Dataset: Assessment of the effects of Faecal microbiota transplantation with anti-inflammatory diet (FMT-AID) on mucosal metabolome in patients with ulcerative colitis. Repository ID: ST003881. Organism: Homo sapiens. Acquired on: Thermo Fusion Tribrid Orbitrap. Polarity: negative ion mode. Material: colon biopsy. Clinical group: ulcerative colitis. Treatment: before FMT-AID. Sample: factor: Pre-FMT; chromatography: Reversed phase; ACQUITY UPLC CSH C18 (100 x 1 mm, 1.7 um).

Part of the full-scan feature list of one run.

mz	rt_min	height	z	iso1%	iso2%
369.1556	7.74	3.3e4	-	-	-
315.0699	7.74	2.0e4	-	-	-
649.2506	7.74	1.1e4	-	-	-
538.2886	7.74	1.1e4	-	-	-
90.9971	7.74	9.9e3	-	-	-
228.1243	7.74	8.6e3	-	-	-
169.0506	7.74	7.1e3	-	-	-
338.1723	7.77	1.1e5	1	19	-
342.2400	7.77	3.5e4	-	-	-
406.1985	7.77	3.0e4	-	-	-
255.1351	7.77	2.1e4	-	-	-
399.2250	7.77	1.3e4	-	-	-
247.0225	7.77	1.3e4	-	-	-
544.2791	7.77	1.2e4	-	-	-
222.9503	7.77	8.9e3	-	-	-
391.1988	7.77	8.6e3	-	-	-
276.1276	7.77	7.3e3	-	-	-
116.9146	7.77	7.1e3	-	-	-
88.0119	7.77	6.9e3	-	-	-
528.7108	7.80	5.7e4	2	49	-
364.1879	7.80	4.1e4	-	-	-
194.9058	7.80	2.8e4	-	-	-
441.2356	7.80	2.7e4	-	-	-
189.0768	7.80	2.2e4	-	-	-
217.1082	7.80	2.2e4	-	-	-
135.0450	7.80	1.9e4	-	-	-
164.0352	7.80	1.7e4	-	-	-
415.2201	7.80	1.7e4	-	-	-
820.3736	7.80	1.7e4	-	-	-
534.2936	7.80	1.7e4	-	-	-
614.3519	7.80	1.7e4	-	-	-
195.0640	7.80	1.5e4	-	-	-
184.0979	7.80	1.4e4	-	-	-
130.9288	7.80	9.5e3	-	-	-
181.0505	7.80	7.6e3	-	-	-
152.0828	7.80	7.6e3	-	-	-
112.9724	7.80	7.4e3	-	-	-
242.1763	7.80	7.3e3	-	-	-
243.1239	7.80	7.0e3	-	-	-
270.9709	7.80	6.9e3	-	-	-
724.3256	7.83	1.1e5	2	83	-
270.0960	7.83	5.6e4	-	-	-
622.7527	7.83	5.4e4	2	56	-
138.0195	7.83	5.0e4	-	-	-
625.3203	7.83	4.5e4	-	-	-
652.8531	7.83	2.7e4	-	-	-
245.0391	7.83	2.3e4	-	-	-
609.3617	7.83	1.7e4	-	-	-
489.2356	7.83	1.4e4	-	-	-
254.0495	7.83	1.3e4	-	-	-
254.9391	7.83	1.2e4	-	-	-
514.2884	7.83	1.1e4	-	-	-
245.1032	7.83	7.6e3	-	-	-
663.3362	7.86	1.1e5	-	-	-
895.5266	7.86	7.1e4	1	39	-
397.2458	7.86	2.9e4	-	-	-
374.2084	7.86	2.6e4	-	-	-
334.1872	7.86	2.2e4	-	-	-
427.2563	7.86	2.0e4	-	-	-
157.0869	7.86	1.9e4	-	-	-
418.1655	7.86	1.8e4	-	-	-
211.0612	7.86	1.7e4	-	-	-
711.4050	7.86	1.5e4	-	-	-
438.9790	7.86	1.2e4	-	-	-
112.9876	7.86	9.8e3	-	-	-
132.0487	7.86	9.5e3	-	-	-
429.2355	7.86	9.0e3	-	-	-
340.1880	7.89	2.8e4	-	-	-
334.1774	7.89	2.3e4	-	-	-
488.2517	7.89	1.5e4	-	-	-
297.0364	7.89	1.5e4	-	-	-
615.7374	7.89	1.1e4	2	91	-
181.0142	7.89	1.1e4	-	-	-
196.0251	7.89	8.8e3	-	-	-
470.2987	7.89	6.8e3	-	-	-
443.2876	7.92	7.7e4	-	-	-
437.2770	7.92	3.5e4	-	-	-
932.4718	7.92	2.3e4	-	-	-
486.2572	7.92	2.0e4	-	-	-
411.2615	7.92	1.8e4	-	-	-
222.0408	7.92	1.8e4	-	-	-
503.2549	7.92	1.5e4	-	-	-
524.3092	7.92	1.3e4	-	-	-
562.2884	7.92	9.8e3	-	-	-
193.9519	7.92	9.0e3	-	-	-
399.2614	7.92	8.9e3	-	-	-
729.3793	7.95	3.3e4	-	-	-
454.2674	7.95	1.4e4	-	-	-
512.2724	7.95	1.1e4	-	-	-
247.1189	7.95	1.1e4	-	-	-
541.3357	7.98	7.6e4	-	-	-
722.3296	7.98	7.0e4	2	82	-
392.1830	7.98	2.7e4	-	-	-
851.3884	7.98	2.7e4	2	102	-
470.2621	7.98	2.4e4	-	-	-
514.2344	7.98	2.1e4	-	-	-
274.1121	7.98	1.6e4	-	-	-
207.0147	7.98	1.5e4	-	-	-
783.3908	7.98	1.5e4	-	-	-
538.2886	7.98	1.2e4	-	-	-
597.3046	7.98	1.0e4	-	-	-
745.2948	7.98	9.6e3	2	93	-
372.1564	7.98	8.2e3	-	-	-
132.0123	7.98	6.9e3	-	-	-
515.2836	8.01	6.5e4	1	27	-
127.0763	8.01	4.0e4	-	-	-
304.0803	8.01	2.4e4	-	-	-
826.9127	8.01	2.3e4	2	90	-
180.0158	8.01	1.3e4	-	-	-
439.2928	8.01	1.2e4	-	-	-
519.2463	8.01	9.8e3	-	-	-
485.1531	8.01	9.7e3	-	-	-
114.0559	8.01	9.1e3	-	-	-
617.3308	8.04	3.9e4	-	-	-
671.3447	8.04	2.5e4	-	-	-
502.2522	8.04	2.2e4	-	-	-
461.2408	8.04	1.8e4	-	-	-
239.0537	8.04	1.3e4	-	-	-
287.0312	8.04	1.3e4	-	-	-
299.9244	8.04	7.6e3	-	-	-
227.0926	8.07	5.4e4	-	-	-
269.0206	8.07	4.1e4	-	-	-
197.0819	8.07	3.5e4	-	-	-
205.0718	8.07	3.2e4	-	-	-
168.0302	8.07	2.4e4	-	-	-
332.2809	8.07	2.3e4	-	-	-
269.1033	8.07	2.0e4	-	-	-
356.2556	8.07	1.4e4	-	-	-
654.3473	8.07	1.2e4	-	-	-
229.1082	8.07	1.2e4	-	-	-
192.9934	8.07	8.5e3	-	-	-
68.9955	8.07	7.8e3	-	-	-
142.9750	8.07	6.8e3	-	-	-
385.1619	8.10	3.2e4	-	-	-
364.1251	8.10	3.1e4	-	-	-
217.1082	8.10	3.1e4	-	-	-
922.5416	8.10	1.8e4	-	-	-
413.2197	8.10	1.6e4	-	-	-
455.2515	8.10	1.5e4	-	-	-
301.0467	8.10	1.1e4	-	-	-
534.3301	8.10	1.1e4	-	-	-
237.0769	8.10	1.0e4	-	-	-
514.8934	8.10	9.3e3	-	-	-
292.4624	8.10	9.0e3	-	-	-
299.0401	8.10	8.2e3	-	-	-
733.2725	8.10	6.8e3	-	-	-
468.2466	8.13	5.3e4	1	23	-
255.0876	8.13	3.0e4	-	-	-
243.0334	8.13	2.4e4	-	-	-
828.3996	8.13	1.5e4	-	-	-
136.8916	8.13	1.4e4	-	-	-
109.0293	8.13	1.0e4	-	-	-
190.0510	8.13	9.7e3	-	-	-
307.8907	8.13	7.3e3	-	-	-
240.0570	8.13	7.2e3	-	-	-
224.0024	8.13	6.9e3	-	-	-
261.1345	8.16	9.6e4	-	-	-
360.1302	8.16	4.3e4	-	-	-
200.1292	8.16	1.8e4	-	-	-
202.0722	8.16	1.0e4	-	-	-
181.0506	8.16	7.5e3	-	-	-
487.2412	8.19	1.2e5	1	24	-
173.0819	8.19	1.1e5	-	-	-
200.0928	8.19	7.8e4	1	10	-
374.1758	8.19	5.4e4	-	-	-
91.0128	8.19	4.3e4	-	-	-
659.7864	8.19	4.0e4	-	-	-
369.2185	8.19	3.0e4	-	-	-
303.1387	8.19	2.8e4	-	-	-
322.1145	8.19	2.8e4	-	-	-
156.1029	8.19	1.5e4	-	-	-
508.8764	8.19	9.0e3	-	-	-
198.0408	8.19	7.2e3	-	-	-
155.0349	8.19	7.1e3	-	-	-
649.7702	8.22	3.3e4	2	53	-
786.4164	8.22	2.7e4	-	-	-
528.2679	8.22	2.2e4	-	-	-
715.4002	8.22	2.1e4	-	-	-
211.0547	8.22	2.1e4	-	-	-
486.2571	8.22	1.5e4	-	-	-
248.0777	8.22	9.8e3	-	-	-
341.1245	8.22	9.0e3	-	-	-
265.0719	8.22	8.6e3	-	-	-
305.0703	8.22	7.5e3	-	-	-
176.9521	8.22	7.1e3	-	-	-
238.9318	8.22	7.1e3	-	-	-
270.0240	8.22	6.8e3	-	-	-
569.3672	8.25	5.9e4	-	-	-
317.1145	8.25	3.3e4	-	-	-
300.0287	8.25	1.1e4	-	-	-
190.0874	8.25	9.4e3	-	-	-
163.0612	8.25	7.8e3	-	-	-
147.0451	8.25	7.7e3	-	-	-
173.5392	8.28	3.4e4	-	-	-
403.2340	8.28	1.8e4	-	-	-
175.0976	8.28	1.5e4	-	-	-
332.1539	8.28	1.1e4	-	-	-
273.1248	8.28	8.6e3	-	-	-
85.0293	8.28	7.4e3	-	-	-
329.0257	8.31	1.2e5	1	13	-
409.0908	8.31	7.3e4	-	-	-
149.0607	8.31	6.6e4	-	-	-
278.0284	8.31	6.4e4	-	-	-
234.0773	8.31	5.9e4	1	16	-
390.9962	8.31	5.6e4	-	-	-
810.4052	8.31	5.5e4	1	39	-
121.0657	8.31	5.0e4	-	-	-
292.9762	8.31	4.4e4	-	-	-
90.9940	8.31	4.1e4	-	-	-
397.0132	8.31	3.5e4	-	-	-
458.9837	8.31	2.6e4	-	-	-
241.1083	8.31	1.9e4	-	-	-
369.9996	8.31	1.6e4	-	-	-
189.1133	8.31	1.6e4	-	-	-
319.1301	8.31	1.3e4	-	-	-
555.3515	8.31	1.2e4	-	-	-
118.0508	8.31	7.0e3	-	-	-
188.9863	8.34	6.0e4	-	-	-
193.0215	8.34	4.3e4	-	-	-
289.0388	8.34	3.9e4	-	-	-
251.0094	8.34	3.5e4	-	-	-
340.9815	8.34	2.9e4	-	-	-
376.1339	8.34	2.8e4	-	-	-
359.1350	8.34	2.4e4	-	-	-
193.0785	8.34	2.1e4	-	-	-
207.0300	8.34	2.0e4	-	-	-
231.1239	8.34	1.7e4	-	-	-
375.1782	8.34	1.6e4	-	-	-
338.9812	8.34	1.5e4	-	-	-
321.9789	8.34	1.3e4	-	-	-
465.0005	8.34	1.2e4	-	-	-
103.0035	8.34	1.1e4	-	-	-
515.2184	8.36	4.4e4	1	24	-
193.0465	8.36	3.5e4	-	-	-
193.0438	8.36	2.1e4	-	-	-
150.0018	8.36	1.3e4	-	-	-
298.9742	8.36	1.1e4	-	-	-
210.0409	8.36	9.7e3	-	-	-
354.2037	8.36	8.5e3	-	-	-
183.0047	8.36	7.5e3	-	-	-
209.0795	8.39	6.7e4	-	-	-
400.1913	8.39	3.6e4	-	-	-
418.9799	8.39	2.1e4	-	-	-
254.0543	8.39	2.1e4	-	-	-
337.1231	8.39	2.0e4	-	-	-
299.0208	8.39	1.9e4	-	-	-
432.1813	8.39	1.6e4	-	-	-
927.4696	8.39	1.6e4	-	-	-
269.1509	8.39	1.1e4	-	-	-
260.0566	8.39	8.6e3	-	-	-
237.1134	8.42	2.1e4	-	-	-
216.1242	8.42	2.0e4	-	-	-
756.3259	8.42	1.4e4	-	-	-
751.8737	8.42	1.4e4	-	-	-
191.0351	8.42	1.3e4	-	-	-
93.0344	8.42	1.3e4	-	-	-
258.0205	8.42	1.2e4	-	-	-
179.0713	8.42	8.9e3	-	-	-
259.0103	8.42	7.1e3	-	-	-
171.1026	8.45	8.2e4	-	-	-
243.1239	8.45	3.0e4	-	-	-
431.2290	8.45	2.7e4	-	-	-
241.0732	8.45	2.0e4	-	-	-
381.1071	8.45	1.5e4	-	-	-
205.0118	8.45	1.4e4	-	-	-
213.0744	8.45	1.2e4	-	-	-
255.1140	8.45	1.0e4	-	-	-
89.0258	8.45	8.2e3	-	-	-
178.9573	8.45	6.9e3	-	-	-
91.0131	8.48	4.4e4	-	-	-
231.0516	8.48	2.9e4	-	-	-
211.0976	8.48	2.6e4	-	-	-
299.0209	8.48	2.1e4	-	-	-
267.0811	8.48	2.1e4	-	-	-
300.0287	8.48	2.0e4	-	-	-
295.1189	8.48	1.9e4	-	-	-
289.1295	8.48	1.8e4	-	-	-
452.1500	8.48	1.7e4	-	-	-
317.1508	8.48	1.4e4	-	-	-
251.0309	8.48	1.3e4	-	-	-
836.3668	8.48	1.2e4	-	-	-
183.1027	8.48	1.1e4	-	-	-
255.0876	8.48	1.1e4	-	-	-
331.1302	8.48	1.0e4	-	-	-
222.0021	8.48	9.9e3	-	-	-
240.0569	8.48	7.5e3	-	-	-
266.0181	8.51	1.8e4	-	-	-
266.5380	8.51	9.2e3	-	-	-
250.1086	8.51	8.6e3	-	-	-
247.0647	8.51	8.3e3	-	-	-
941.4458	8.54	1.2e5	1	49	-
267.0440	8.54	4.9e4	-	-	-
469.2094	8.54	4.5e4	-	-	-
162.0560	8.54	1.8e4	-	-	-
434.1757	8.54	1.2e4	-	-	-
89.0257	8.54	1.0e4	-	-	-
90.9939	8.57	4.3e4	-	-	-
286.0948	8.57	3.5e4	-	-	-
289.1659	8.57	2.7e4	-	-	-
267.1240	8.57	2.1e4	-	-	-
376.2343	8.57	1.5e4	-	-	-
371.9012	8.57	8.7e3	-	-	-
286.9699	8.57	7.7e3	-	-	-
222.9496	8.57	7.3e3	-	-	-
199.0976	8.60	4.8e4	-	-	-
385.6651	8.60	4.0e4	2	41	-
232.5611	8.60	3.8e4	-	-	-
185.0819	8.60	3.2e4	-	-	-
794.3199	8.60	2.3e4	1	36	-
360.2394	8.60	2.3e4	-	-	-
716.3632	8.60	1.9e4	-	-	-
129.9362	8.60	1.8e4	-	-	-
255.1240	8.60	1.2e4	-	-	-
580.7426	8.60	1.0e4	-	-	-
174.0020	8.60	1.0e4	-	-	-
299.9244	8.60	8.0e3	-	-	-
172.9913	8.63	6.6e4	-	-	-
469.2670	8.63	6.0e4	-	-	-
202.9971	8.63	4.8e4	2	22	-
173.5384	8.63	3.8e4	-	-	-
671.3088	8.63	3.5e4	-	-	-
91.0127	8.63	3.5e4	-	-	-
173.1183	8.63	2.1e4	-	-	-
543.2279	8.63	1.9e4	2	56	-
204.9566	8.63	1.6e4	-	-	-
182.0751	8.63	1.3e4	-	-	-
215.9218	8.63	1.3e4	-	-	-
155.0713	8.63	1.2e4	-	-	-
130.9284	8.63	1.1e4	-	-	-
89.0258	8.63	9.0e3	-	-	-
268.9550	8.63	7.9e3	-	-	-
100.9351	8.63	7.7e3	-	-	-
193.0870	8.63	7.6e3	-	-	-
139.0399	8.63	7.2e3	-	-	-
130.9469	8.63	7.0e3	-	-	-
115.9229	8.63	6.9e3	-	-	-
438.9789	8.63	6.9e3	-	-	-
604.2995	8.66	2.1e4	-	-	-
319.1665	8.66	1.8e4	-	-	-
233.0573	8.66	1.6e4	-	-	-
253.9188	8.66	1.1e4	-	-	-
218.9724	8.66	8.4e3	-	-	-
200.9863	8.66	7.9e3	-	-	-
311.9346	8.66	7.8e3	-	-	-
218.9635	8.66	7.1e3	-	-	-
508.8765	8.69	1.4e4	-	-	-
195.0663	8.69	1.3e4	-	-	-
259.9339	8.69	9.5e3	-	-	-
155.0349	8.69	8.2e3	-	-	-
207.9676	8.69	8.2e3	-	-	-
254.0726	8.69	7.9e3	-	-	-
167.0713	8.69	7.8e3	-	-	-
91.0284	8.69	7.0e3	-	-	-
181.0506	8.69	6.8e3	-	-	-
180.9732	8.72	1.1e5	-	-	-
258.1712	8.72	9.8e4	-	-	-
178.0509	8.72	4.8e4	-	-	-
171.0121	8.72	3.6e4	-	-	-
362.2186	8.72	3.5e4	-	-	-
266.0362	8.72	3.1e4	-	-	-
245.1396	8.72	1.5e4	-	-	-
317.0779	8.72	1.5e4	-	-	-
239.0927	8.72	1.2e4	-	-	-
134.0610	8.72	1.1e4	-	-	-
397.0614	8.72	1.1e4	-	-	-
207.0662	8.72	1.1e4	-	-	-
388.8740	8.72	8.3e3	-	-	-
364.0676	8.72	7.7e3	-	-	-
153.0556	8.72	6.8e3	-	-	-
285.0519	8.75	9.8e4	1	14	-
454.2214	8.75	7.4e4	-	-	-
372.9016	8.75	3.0e4	-	-	-
315.0626	8.75	2.6e4	-	-	-
223.0966	8.75	2.4e4	-	-	-
385.2235	8.75	2.2e4	-	-	-
244.9717	8.75	1.8e4	-	-	-
731.3264	8.75	1.3e4	-	-	-
343.2127	8.75	1.2e4	-	-	-
229.1446	8.75	1.1e4	-	-	-
267.5458	8.75	1.1e4	-	-	-
408.0839	8.75	1.0e4	-	-	-
211.9181	8.75	8.8e3	-	-	-
349.9068	8.75	8.8e3	-	-	-
273.1346	8.75	8.7e3	-	-	-
369.1556	8.75	8.7e3	-	-	-
401.2183	8.75	8.5e3	-	-	-
116.9422	8.75	7.2e3	-	-	-
203.0019	8.75	6.8e3	-	-	-
91.0551	8.78	8.3e4	-	-	-
154.9740	8.78	2.6e4	-	-	-
185.0384	8.78	2.2e4	-	-	-
299.0526	8.78	1.8e4	-	-	-
248.0177	8.78	1.7e4	-	-	-
322.8869	8.78	1.6e4	-	-	-
292.9983	8.78	1.5e4	-	-	-
232.9148	8.78	1.5e4	-	-	-
294.9540	8.78	1.4e4	-	-	-
289.1559	8.78	1.3e4	-	-	-
116.9305	8.78	9.8e3	-	-	-
246.0625	8.78	7.2e3	-	-	-
